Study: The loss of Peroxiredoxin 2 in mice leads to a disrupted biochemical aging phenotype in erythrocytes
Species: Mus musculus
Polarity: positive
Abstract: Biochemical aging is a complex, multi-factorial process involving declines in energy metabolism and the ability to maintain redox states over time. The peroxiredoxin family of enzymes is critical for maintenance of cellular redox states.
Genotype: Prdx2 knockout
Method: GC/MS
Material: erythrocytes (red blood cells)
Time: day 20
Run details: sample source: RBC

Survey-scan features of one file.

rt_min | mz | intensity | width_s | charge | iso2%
3.03 | 191.4 | 1.7e8 | 2 | - | -
3.03 | 174.8 | 1.3e6 | 2 | - | -
3.03 | 96.5 | 3.9e5 | 1 | - | -
3.03 | 127.9 | 5.3e5 | 2 | - | -
3.03 | 95.8 | 4.1e5 | 1 | - | -
3.04 | 130.1 | 3.1e6 | 1 | - | -
3.05 | 225.2 | 3.3e5 | 1 | - | -
3.05 | 221.1 | 6.0e7 | 1 | 1 | 11
3.05 | 205.1 | 5.3e6 | 1 | 1 | 20
3.05 | 220.1 | 4.3e6 | 2 | - | -
3.05 | 219.5 | 1.8e6 | 1 | - | -
3.05 | 218.8 | 1.4e6 | 1 | - | -
3.05 | 95.0 | 1.0e6 | 1 | - | -
3.05 | 217.4 | 4.0e5 | 1 | 1 | -
3.06 | 75.9 | 4.2e5 | 2 | - | -
3.07 | 71.9 | 6.1e6 | 1 | - | -
3.09 | 76.2 | 1.0e6 | 2 | - | -
3.11 | 130.1 | 2.9e6 | 1 | - | -
3.11 | 144.2 | 1.2e6 | 1 | - | -
3.13 | 244.2 | 3.8e5 | 2 | 1 | 18
3.14 | 151.1 | 1.4e6 | 1 | - | -
3.14 | 244.1 | 8.4e5 | 1 | 1 | 8
3.14 | 152.1 | 3.5e5 | 1 | - | -
3.15 | 71.4 | 7.2e5 | 2 | - | -
3.18 | 147.1 | 8.0e6 | 1 | 1 | 8
3.18 | 153.0 | 4.4e6 | 1 | 1 | -
3.18 | 155.0 | 1.8e6 | 1 | 1 | 4
3.18 | 66.1 | 1.0e6 | 1 | - | -
3.18 | 181.2 | 8.4e5 | 1 | 1 | -
3.18 | 131.1 | 6.9e5 | 1 | - | -
3.18 | 52.1 | 4.8e5 | 1 | - | -
3.18 | 152.1 | 4.7e5 | 1 | - | -
3.18 | 93.0 | 3.9e5 | 1 | - | -
3.18 | 145.4 | 3.5e5 | 2 | - | -
3.18 | 183.1 | 3.4e5 | 1 | - | -
3.19 | 74.1 | 5.3e6 | 1 | - | -
3.19 | 89.1 | 1.2e6 | 1 | 1 | -
3.19 | 56.1 | 3.9e5 | 2 | - | -
3.20 | 116.0 | 8.5e5 | 1 | - | -
3.26 | 97.1 | 3.6e5 | 1 | - | -
